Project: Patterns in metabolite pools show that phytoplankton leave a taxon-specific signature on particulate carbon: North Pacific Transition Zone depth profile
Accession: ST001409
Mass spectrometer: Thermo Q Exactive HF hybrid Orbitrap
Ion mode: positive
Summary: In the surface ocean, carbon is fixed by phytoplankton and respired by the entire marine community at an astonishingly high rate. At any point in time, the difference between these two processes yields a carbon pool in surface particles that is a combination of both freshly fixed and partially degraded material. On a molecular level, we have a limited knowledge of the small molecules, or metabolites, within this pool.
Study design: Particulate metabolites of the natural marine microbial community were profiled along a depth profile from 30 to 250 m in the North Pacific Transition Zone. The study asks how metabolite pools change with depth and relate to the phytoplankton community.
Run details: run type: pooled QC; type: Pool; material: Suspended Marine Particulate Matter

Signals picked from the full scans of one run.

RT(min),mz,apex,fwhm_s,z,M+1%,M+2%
7.06,109.076,6.2e5,175,-,-,-
7.07,157.097,1.8e6,17,1,8,-
7.07,361.161,7.3e5,16,1,17,-
7.13,106.087,2.3e6,17,1,5,-
7.13,88.076,5.1e5,94,-,-,-
7.13,160.097,3.6e5,18,-,-,-
7.15,162.113,4.0e5,16,1,10,13
7.16,90.092,8.0e5,38,-,-,-
7.19,95.061,8.5e6,287,1,6,-
7.19,152.071,1.9e6,16,1,12,-
7.19,99.056,8.4e5,162,-,-,-
7.19,130.086,6.0e5,18,1,9,-
7.28,179.005,9.0e5,17,-,-,-
7.40,118.418,7.4e5,12,-,-,-
7.43,324.846,4.6e5,39,-,-,-
7.46,118.181,4.9e5,9,-,-,-
7.48,235.165,1.5e6,13,1,10,-
7.49,118.086,7.5e8,18,1,6,-
7.49,119.084,2.8e6,18,1,6,-
7.49,133.099,8.2e5,19,-,-,-
7.49,117.756,7.8e5,12,-,-,-
7.49,176.140,4.3e5,16,-,-,-
7.49,550.709,3.5e5,29,-,-,-
7.50,141.066,5.2e6,15,1,6,-
7.52,445.165,1.5e6,50,1,19,8
7.52,117.993,4.1e5,17,-,-,-
7.54,656.253,7.7e5,48,1,31,16
7.55,204.123,2.5e6,19,1,11,-
7.56,233.915,4.0e6,93,1,6,-
7.56,118.154,4.3e5,13,-,-,-
7.56,322.848,4.0e5,36,-,-,-
7.58,423.183,1.5e6,132,1,16,-
7.58,150.058,1.3e6,23,1,7,-
7.58,237.911,8.5e5,94,-,-,-
7.58,133.032,3.9e5,20,-,-,-
7.65,153.077,1.9e6,11,-,-,-
7.65,136.051,5.6e5,22,-,-,-
7.67,152.057,5.1e5,11,-,-,-
7.78,62.061,1.3e7,109,1,3,-
7.78,112.087,4.8e6,239,-,-,-
7.78,235.913,3.7e6,94,-,-,-
7.78,273.148,1.8e6,90,1,12,-
7.78,186.124,1.7e6,106,-,-,-
7.78,90.092,8.7e5,22,-,-,-
7.78,98.072,8.2e5,7,-,-,-
7.78,168.069,7.0e5,4,-,-,-
7.78,194.085,5.4e5,95,-,-,-
7.78,126.103,5.1e5,72,-,-,-
7.78,285.144,4.3e5,4,-,-,-
7.78,87.092,4.3e5,4,-,-,-
7.78,317.134,4.3e5,18,1,18,-
7.78,102.067,3.5e5,4,-,-,-
7.78,144.102,3.3e5,4,-,-,-
7.85,242.106,4.1e5,14,-,-,-
7.87,139.143,5.8e5,16,1,7,-
7.88,160.097,4.2e5,19,1,8,-
7.90,141.031,7.4e5,9,-,-,-
7.93,299.160,5.6e5,28,1,15,-
7.96,137.046,8.7e5,21,-,-,-
7.99,94.066,4.5e5,16,-,-,-
8.02,138.055,7.7e7,15,1,8,-
8.02,205.097,6.3e5,17,-,-,-
8.02,188.071,5.3e5,16,1,10,-
8.05,96.064,3.6e5,47,-,-,-
8.16,176.128,1.9e6,16,1,9,-
8.20,347.145,2.5e6,15,1,16,-
8.20,112.051,1.4e6,13,1,5,-
8.22,148.097,2.5e6,33,1,6,-
8.22,175.108,1.2e6,14,1,9,5
8.22,90.092,7.0e5,16,-,-,-
8.22,244.093,6.9e5,13,1,12,-
8.22,158.081,4.2e5,15,1,10,-
8.23,333.169,9.5e5,11,1,12,-
8.25,122.081,3.3e6,11,1,5,-
8.28,97.077,9.0e5,19,-,-,-
8.29,143.082,1.1e7,15,1,7,1
8.32,176.092,4.4e5,14,-,-,-
8.40,275.091,3.5e5,52,-,-,-
8.42,104.071,3.2e6,27,1,5,-
8.42,157.097,1.2e6,15,1,7,-
8.42,213.109,5.5e5,13,1,10,-
8.43,162.113,1.1e7,16,1,8,1
8.43,174.039,7.1e5,11,-,-,-
8.43,129.102,3.4e5,91,-,-,-
8.45,152.057,1.6e7,13,1,6,-
8.45,61.040,1.2e6,140,-,-,-
8.49,123.028,1.5e6,6,-,-,-
8.49,106.087,5.8e5,18,-,-,-
8.51,285.145,1.1e6,15,1,14,-
8.51,146.118,3.6e5,15,1,9,-
8.52,171.113,5.1e6,156,1,8,-
8.52,138.055,3.0e6,4,1,7,-
8.52,353.936,2.2e6,99,-,-,-
8.52,168.069,1.5e6,13,1,7,4
8.52,355.934,9.3e5,98,-,-,-
8.52,87.092,6.0e5,4,-,-,-
8.52,241.030,5.6e5,14,1,11,-
8.52,111.092,5.3e5,16,-,-,-
8.52,88.076,4.4e5,50,-,-,-
8.52,125.082,4.4e5,131,-,-,-
8.55,94.046,4.7e5,93,-,-,-
8.57,139.050,5.1e5,9,-,-,-
8.58,121.032,4.4e7,15,1,4,5
8.58,72.081,6.6e5,21,-,-,-
8.58,122.032,3.6e5,13,-,-,-
8.60,236.149,4.1e6,17,1,12,2
8.60,114.092,5.1e5,229,-,-,-
8.61,173.092,3.5e5,15,1,10,-
8.63,338.342,4.1e5,149,1,25,-
8.64,126.137,8.7e5,21,1,6,-
8.66,165.058,2.1e6,15,1,6,5
8.66,147.047,3.8e5,14,-,-,-
8.67,160.097,6.6e6,15,1,7,-
8.67,180.102,5.7e6,14,1,10,-
8.67,90.092,7.1e5,72,-,-,-
8.70,143.082,1.6e7,14,-,-,-
8.72,166.086,2.3e6,14,1,9,-
8.75,144.085,1.0e6,15,1,7,-
8.76,175.108,7.5e5,10,1,8,-
8.92,198.124,1.7e6,15,1,10,-
8.92,310.890,3.3e5,21,-,-,-
8.93,114.987,5.0e5,21,-,-,-
8.93,605.744,3.6e5,20,-,-,-
8.96,227.980,7.2e5,38,-,-,-
8.96,116.985,4.9e5,20,-,-,-
8.96,312.888,3.5e5,19,-,-,-
9.05,155.081,5.1e7,15,1,8,-
9.05,225.982,6.7e5,37,-,-,-
9.07,156.079,3.6e5,15,1,9,-
9.08,102.128,3.2e6,184,-,-,-
9.10,70.066,1.3e6,16,1,6,-
9.14,116.071,1.6e7,16,1,5,-
9.14,123.115,6.0e6,16,1,5,-
9.14,141.031,9.7e5,11,1,3,-
9.14,121.102,3.6e5,15,-,-,-
9.16,77.110,4.1e5,15,-,-,-
9.17,76.076,3.4e5,60,-,-,-
9.19,158.118,4.7e5,18,1,9,-
9.20,122.108,1.4e6,14,-,-,-
9.26,143.082,2.7e6,16,1,7,-
9.29,74.097,1.3e6,135,-,-,-
9.32,144.982,1.1e7,18,1,4,45
9.32,233.915,2.1e6,14,-,-,-
9.32,235.913,1.9e6,13,1,5,22
9.32,198.089,4.1e5,20,-,-,-
9.32,88.076,3.8e5,13,-,-,-
9.32,231.134,3.3e5,140,-,-,-
9.34,123.041,2.9e6,52,1,12,-
9.34,353.936,1.7e6,17,1,5,-
9.34,139.018,6.4e5,37,-,-,-
9.38,273.148,7.7e5,19,1,13,7
9.38,355.934,7.7e5,17,1,5,-
9.38,125.038,4.2e5,48,-,-,-
9.40,164.067,4.2e6,48,1,4,15
9.41,213.123,4.3e5,342,-,-,-
9.41,165.067,4.3e5,42,-,-,-
9.43,234.077,8.5e5,29,-,-,-
9.43,141.051,4.9e5,42,1,15,17
9.43,423.183,4.2e5,21,1,15,10
9.44,152.071,1.9e6,19,1,11,-
9.46,312.041,7.2e5,24,-,-,-
9.46,94.046,5.3e5,45,-,-,-
9.46,129.102,4.6e5,76,1,7,-
9.47,139.050,9.5e5,11,1,6,-
9.50,116.071,7.8e6,9,1,5,3
9.50,70.066,6.3e5,9,-,-,-
9.52,123.115,2.6e6,9,1,6,-
9.52,122.108,6.7e5,5,-,-,-
9.54,90.092,6.4e5,4,-,-,-
9.55,190.144,4.1e5,13,1,11,-
9.55,134.106,3.9e5,24,-,-,-
9.58,94.046,5.5e5,6,-,-,-
9.64,90.092,6.0e5,6,-,-,-
9.64,161.063,4.0e5,14,1,12,-
9.69,166.086,2.2e6,21,-,-,-
9.79,132.102,9.0e7,26,1,6,-
9.79,194.118,5.9e5,172,-,-,-
9.79,178.123,5.3e5,48,1,12,-
9.81,133.099,3.4e5,25,-,-,-
9.87,182.081,8.1e5,20,1,9,-
9.87,160.097,7.9e5,25,-,-,-
9.88,146.118,1.1e7,8,1,7,-
9.89,61.040,6.6e5,13,-,-,-
9.91,94.046,6.1e5,19,1,8,-
9.92,182.059,3.5e5,10,-,-,-
9.96,74.097,9.5e5,13,-,-,-
9.96,84.081,8.8e5,66,-,-,-
9.96,90.092,6.1e5,73,-,-,-
9.97,84.064,4.5e5,73,-,-,-
10.00,165.133,5.6e5,32,-,-,-
10.02,148.106,2.2e6,35,-,-,-
10.02,193.089,9.2e5,9,1,9,-
10.06,162.113,1.1e7,15,1,7,1
10.08,135.047,2.6e8,11,1,6,5
10.08,179.074,2.0e6,10,1,8,5
10.09,136.047,1.9e6,10,-,-,-
10.09,160.133,6.3e5,9,1,11,-
10.11,63.027,8.6e5,11,-,-,-
10.14,129.066,2.7e7,11,1,5,-
10.14,146.118,2.4e7,9,1,8,-
10.14,209.092,1.2e6,9,1,11,-
10.15,100.040,3.3e5,11,-,-,-
10.19,88.113,8.0e6,25,1,5,-
10.20,95.061,8.0e5,12,-,-,-
10.25,236.149,1.1e7,9,1,10,1
10.31,212.095,6.5e7,22,1,7,5
10.32,246.097,2.2e6,11,-,-,-
10.32,104.071,6.8e5,15,1,6,-
10.40,195.076,3.4e6,8,1,10,-
10.40,95.061,5.8e5,7,-,-,-
10.43,159.076,4.7e5,9,-,-,-
10.43,272.134,4.0e5,9,1,11,-
10.45,149.063,5.0e5,8,1,11,-
10.56,259.129,1.7e6,10,1,13,2
10.57,134.081,4.8e6,9,1,6,1
10.57,145.061,3.1e6,8,1,6,-
10.59,289.139,7.9e5,9,1,12,-
10.59,123.041,6.3e5,10,-,-,-
10.62,90.055,1.2e6,8,1,5,-
10.63,176.128,1.0e7,8,1,8,1
10.65,329.134,5.1e5,10,1,18,-
10.73,192.123,3.6e5,10,1,14,-
10.77,74.097,3.8e6,7,1,5,-
10.77,442.060,4.6e5,45,-,-,-
10.79,175.108,6.5e5,8,1,7,-
10.80,551.062,2.0e6,36,-,-,-
10.82,338.050,2.7e6,52,-,-,-
10.82,554.057,2.3e6,41,-,-,-
10.82,340.047,2.2e6,51,-,-,-
10.82,606.062,8.8e5,34,-,-,-
10.82,391.053,7.5e5,44,-,-,-
10.82,417.555,5.3e5,34,-,-,-
10.82,395.047,3.8e5,46,-,-,-
10.82,365.550,3.7e5,34,-,-,-
10.82,549.065,3.6e5,37,-,-,-
10.83,713.067,2.1e7,46,1,15,78
10.83,711.070,1.7e7,49,1,16,-
10.83,717.061,8.9e6,46,-,-,-
10.83,709.073,8.5e6,49,1,14,-
10.83,252.144,8.4e6,6,1,10,1
10.83,719.058,3.6e6,52,1,7,33
10.83,552.060,3.0e6,42,-,-,-
10.83,553.059,2.8e6,38,-,-,-
10.83,707.076,2.0e6,49,1,11,-
10.83,555.056,1.6e6,35,-,-,-
10.83,550.063,1.2e6,38,-,-,-
10.83,872.077,9.3e5,31,-,-,-
10.83,605.063,8.9e5,35,-,-,-
10.83,342.044,8.9e5,52,-,-,-
10.83,393.050,7.5e5,43,-,-,-
10.83,497.060,7.4e5,43,1,17,-
10.83,418.553,6.3e5,35,-,-,-
10.83,871.078,6.2e5,34,-,-,-
10.83,608.059,5.8e5,34,-,-,-
10.83,287.044,5.4e5,44,-,-,-
10.83,339.048,5.4e5,43,-,-,-
10.83,450.048,3.9e5,44,1,9,25
10.83,557.053,3.5e5,35,-,-,-
10.85,444.057,1.4e6,43,1,40,-
10.85,501.054,7.1e5,43,1,11,-
10.85,419.552,6.0e5,35,-,-,-
10.85,604.065,5.1e5,34,-,-,-
10.85,283.050,4.9e5,45,-,-,-
10.85,603.066,3.7e5,35,-,-,-
10.87,446.054,1.8e6,43,1,25,62
10.87,116.118,1.3e6,5,1,6,-
10.87,186.160,5.5e5,5,-,-,-
10.88,104.107,8.0e7,4,1,5,-
10.88,177.044,1.8e6,52,-,-,-
10.88,336.053,1.3e6,47,-,-,-
10.88,874.074,1.1e6,35,1,75,70
10.88,873.075,1.1e6,33,-,-,-
10.88,556.054,8.8e5,36,-,-,-
10.88,285.047,7.8e5,45,-,-,-
10.88,87.092,6.4e5,5,-,-,-
10.88,101.108,5.9e5,5,-,-,-
10.88,144.113,3.6e5,5,-,-,-
10.88,156.113,3.5e5,4,-,-,-
10.88,870.080,3.5e5,32,-,-,-
10.90,73.077,1.2e6,4,-,-,-
10.90,85.077,6.9e5,4,-,-,-
10.90,130.098,5.6e5,5,-,-,-
10.90,157.170,4.1e5,4,-,-,-
10.90,99.092,4.1e5,5,-,-,-
10.90,128.118,3.8e5,4,-,-,-
10.90,103.087,3.5e5,4,-,-,-
10.91,71.061,1.1e6,4,-,-,-
10.91,60.064,9.0e5,4,-,-,-
10.91,86.072,4.2e5,5,-,-,-
10.93,94.046,1.8e6,13,-,-,-
10.93,114.559,4.6e5,13,-,-,-
10.93,152.983,4.2e5,18,1,13,71
10.94,194.010,2.2e6,17,1,12,81
10.94,198.011,9.5e5,17,-,-,-
10.94,607.060,9.2e5,38,-,-,-
10.94,718.059,7.6e5,46,-,-,-
10.94,198.004,4.4e5,15,-,-,-
10.94,207.984,3.9e5,18,1,10,38
10.94,205.986,3.6e5,15,1,12,-
10.94,200.008,3.5e5,16,-,-,-
10.96,877.070,4.1e5,32,1,52,-
10.97,499.057,8.8e5,43,-,-,-
10.99,179.074,3.0e6,10,1,8,5
10.99,609.057,4.4e5,35,-,-,-
11.02,179.041,1.8e6,51,-,-,-
11.02,420.550,4.4e5,34,-,-,-
11.02,311.548,3.8e5,34,-,-,-
11.04,181.038,6.0e5,50,-,-,-
11.10,347.145,1.0e6,8,1,15,3
11.12,132.077,1.6e7,6,1,4,1
11.12,245.113,2.0e6,6,1,10,-
11.12,94.113,5.3e5,21,-,-,-
11.13,182.033,3.5e6,55,1,10,46
11.13,126.066,4.0e5,4,-,-,-
11.15,93.074,2.2e6,7,1,3,-
11.15,176.092,1.8e6,6,1,7,-
11.15,90.056,1.7e6,7,1,4,-
11.16,141.006,5.0e5,49,1,15,43
11.16,63.064,4.4e5,20,1,11,-
11.18,62.061,1.6e7,20,1,0,-
11.18,148.043,4.4e5,7,-,-,-
11.19,258.110,1.3e7,8,1,9,2
11.19,110.072,4.6e5,33,1,6,11
11.21,157.074,2.1e6,10,1,6,-
11.21,156.077,9.5e5,11,1,6,14
11.21,312.041,8.2e5,22,-,-,-
11.21,104.107,5.6e5,13,1,7,-
11.22,111.069,6.2e5,10,1,8,-
11.24,193.053,3.5e6,9,1,7,5
11.35,218.139,1.2e6,7,1,11,-
11.35,275.124,3.9e5,10,1,12,-
11.43,126.022,4.3e6,15,1,2,5
11.43,171.113,1.4e6,209,-,-,-
11.44,230.045,5.5e5,17,-,-,-
11.44,338.342,3.5e5,345,-,-,-
11.47,90.092,5.3e5,239,-,-,-
11.47,186.124,3.9e5,287,-,-,-
11.49,124.087,8.4e5,228,1,9,-
11.49,132.066,4.1e5,10,1,6,-
11.53,303.119,2.1e6,9,1,14,2
11.55,132.102,5.1e5,35,1,8,-
11.55,88.076,3.5e5,35,-,-,-
11.57,125.071,4.2e5,229,-,-,-
11.58,209.048,5.7e6,8,1,8,5
11.58,95.061,2.6e6,207,-,-,-
11.58,112.087,1.2e6,207,1,6,-
11.58,126.066,5.4e5,206,1,7,-
11.63,212.095,2.4e7,108,1,7,1
11.63,99.056,3.4e5,97,-,-,-
11.64,147.076,8.3e6,9,1,6,-
11.64,130.050,5.4e6,10,1,5,1
11.64,377.146,6.3e5,8,-,-,-
11.64,171.077,4.7e5,8,1,10,-
11.66,372.191,1.6e6,10,-,-,-
11.66,84.045,9.7e5,10,1,6,-
11.75,282.118,3.4e5,8,-,-,-
11.76,333.129,8.3e6,8,1,14,2
11.76,102.128,1.8e6,82,1,7,-
11.78,84.081,6.6e5,218,-,-,-
11.78,132.102,4.3e5,62,-,-,-
11.80,133.061,3.4e5,10,-,-,-
11.81,259.031,3.4e5,8,-,-,-
11.84,90.055,2.9e6,9,1,4,-
11.87,104.071,2.6e6,11,1,5,1
11.87,118.061,4.6e5,4,-,-,-
11.89,86.061,4.0e5,11,-,-,-
11.95,88.113,3.1e6,31,-,-,-
11.97,118.061,1.5e6,8,1,4,-
11.98,97.992,4.0e5,65,-,-,-
12.05,106.050,4.1e5,8,-,-,-
12.06,88.076,3.3e5,54,-,-,-
12.11,148.060,1.3e6,7,1,5,-
12.16,76.040,1.9e6,9,1,2,-
12.16,180.062,5.7e5,9,1,9,14
12.25,97.992,3.9e5,6,-,-,-
12.31,175.071,4.9e5,8,1,6,6
12.33,285.144,3.3e5,9,2,31,-
12.36,353.056,2.1e6,12,1,12,2
12.36,348.070,5.7e5,12,1,12,-
12.39,64.017,3.5e5,155,-,-,-
12.51,372.190,4.2e5,8,-,-,-
12.56,148.060,9.3e6,7,1,6,1
12.56,130.050,2.1e6,7,1,5,-
12.56,84.045,1.1e6,7,1,5,-
12.56,102.055,4.5e5,7,-,-,-
12.56,252.083,3.7e5,9,1,15,18
12.68,184.073,2.2e6,17,1,5,1
12.74,165.071,3.6e5,208,-,-,-
12.77,132.102,3.5e5,226,-,-,-
12.85,134.045,5.6e5,8,-,-,-
12.98,104.107,4.2e5,22,-,-,-
13.29,62.061,1.0e7,117,1,3,-
13.31,227.082,4.2e5,8,1,11,12
13.32,312.041,5.8e5,116,-,-,-
13.46,124.041,1.2e6,208,-,-,-
13.55,166.046,5.5e5,196,-,-,-
14.01,124.044,4.0e5,208,-,-,-
14.08,123.041,9.6e6,208,-,-,-
14.08,141.051,2.0e6,207,1,4,-
14.10,181.031,9.4e5,172,-,-,-
